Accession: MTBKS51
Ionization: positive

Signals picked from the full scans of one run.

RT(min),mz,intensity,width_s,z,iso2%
16.95,658.397,3.3e2,5,1,-
16.95,831.532,3.0e2,3,-,-
16.95,747.475,2.8e2,4,1,-
16.95,760.413,2.8e2,5,-,-
16.95,847.529,2.5e2,4,-,-
16.95,752.461,1.9e2,5,1,49
16.95,817.512,1.8e2,4,-,-
16.95,826.507,1.6e2,3,1,-
16.96,1510.954,8.5e2,4,1,48
16.96,767.502,2.5e2,5,-,-
16.96,594.564,2.3e2,77,-,-
16.96,800.442,2.1e2,4,1,-
16.96,567.423,1.8e2,4,-,-
16.96,606.560,2.0e2,5,-,-
16.97,1084.784,1.2e3,3,1,25
16.97,703.377,1.7e2,3,-,-
16.98,620.575,2.0e2,8,-,-
17.00,675.642,6.4e3,4,1,12
17.00,340.349,3.5e2,5,-,-
17.01,339.322,2.3e3,4,-,-
17.01,338.766,1.9e3,4,-,-
17.01,338.868,1.8e3,3,-,-
17.01,338.608,8.8e2,3,-,-
17.01,321.304,5.5e2,5,1,-
17.01,563.475,2.5e2,4,-,-
17.01,406.315,2.0e2,5,-,-
17.01,384.337,1.8e2,5,-,-
17.01,228.189,4.9e2,5,-,-
17.01,649.619,1.9e2,6,-,-
17.02,312.316,3.3e2,5,1,-
17.02,650.622,1.6e2,14,-,-
17.03,954.567,4.9e2,7,1,24
17.03,600.494,1.7e2,4,-,-
17.04,454.383,2.7e2,4,-,-
17.04,959.521,2.6e2,9,1,-
17.05,628.529,1.8e2,6,-,-
17.06,556.439,1.8e2,5,-,-
17.07,586.468,2.1e2,3,-,-
17.08,582.562,2.0e2,28,1,-
17.08,601.486,1.6e2,12,-,-
17.09,484.368,3.0e2,131,1,-
17.09,588.517,1.8e2,8,-,-
17.10,632.576,2.2e2,43,-,-
17.10,630.556,1.7e2,6,-,-
17.11,482.412,2.4e2,4,-,-
17.11,620.583,2.3e2,8,-,-
17.11,496.447,2.0e2,6,-,-
17.11,560.486,1.9e2,53,-,-
17.11,610.592,1.7e2,23,-,-
17.12,618.561,2.5e2,54,-,-
17.12,646.583,1.8e2,6,-,-
17.12,438.371,1.6e2,26,-,-
17.12,605.538,1.6e2,7,-,-
17.13,538.503,2.5e2,68,-,-
17.13,570.446,2.4e2,60,-,-
17.13,534.475,2.2e2,89,-,-
17.13,510.476,1.9e2,35,1,-
17.13,561.468,1.7e2,5,-,-
17.13,616.541,1.7e2,12,-,-
17.13,662.617,1.7e2,10,-,-
17.13,551.503,1.6e2,27,-,-
17.14,564.518,2.9e2,55,-,-
17.14,606.565,2.6e2,104,-,-
17.14,536.490,2.6e2,49,-,-
17.14,590.533,2.4e2,58,-,-
17.14,570.439,2.2e2,9,-,-
17.14,586.475,2.1e2,13,-,-
17.14,600.484,2.0e2,6,-,-
17.14,391.277,1.8e2,21,-,-
17.14,535.464,1.8e2,4,-,-
17.14,480.421,1.7e2,19,-,-
17.14,556.435,1.6e2,7,-,-
17.15,578.535,3.1e2,35,-,-
17.15,592.549,2.7e2,19,-,-
17.15,580.547,2.6e2,28,1,-
17.15,528.397,2.6e2,60,-,-
17.15,620.576,2.6e2,19,-,-
17.15,524.486,2.3e2,34,-,-
17.15,634.590,2.3e2,73,-,-
17.15,622.590,2.2e2,12,-,-
17.15,573.453,2.0e2,8,-,-
17.15,636.604,1.9e2,21,-,-
17.15,396.323,1.8e2,49,-,-
17.15,571.442,1.7e2,8,-,-
17.15,529.404,1.7e2,13,-,-
17.15,593.546,1.7e2,21,-,-
17.16,550.504,2.6e2,29,-,-
17.16,548.490,2.5e2,108,-,-
17.16,546.470,1.9e2,26,-,-
17.16,568.546,1.8e2,8,-,-
17.16,542.418,1.7e2,13,-,-
17.16,628.537,1.6e2,4,-,-
17.17,572.443,2.8e2,23,-,-
17.17,602.528,2.0e2,57,-,-
17.17,554.534,1.7e2,46,1,-
17.18,419.303,2.8e2,14,-,-
17.18,552.516,2.6e2,10,-,-
17.18,573.456,1.7e2,6,-,-
17.19,615.489,2.0e2,22,-,-
17.20,596.581,2.0e2,16,-,-
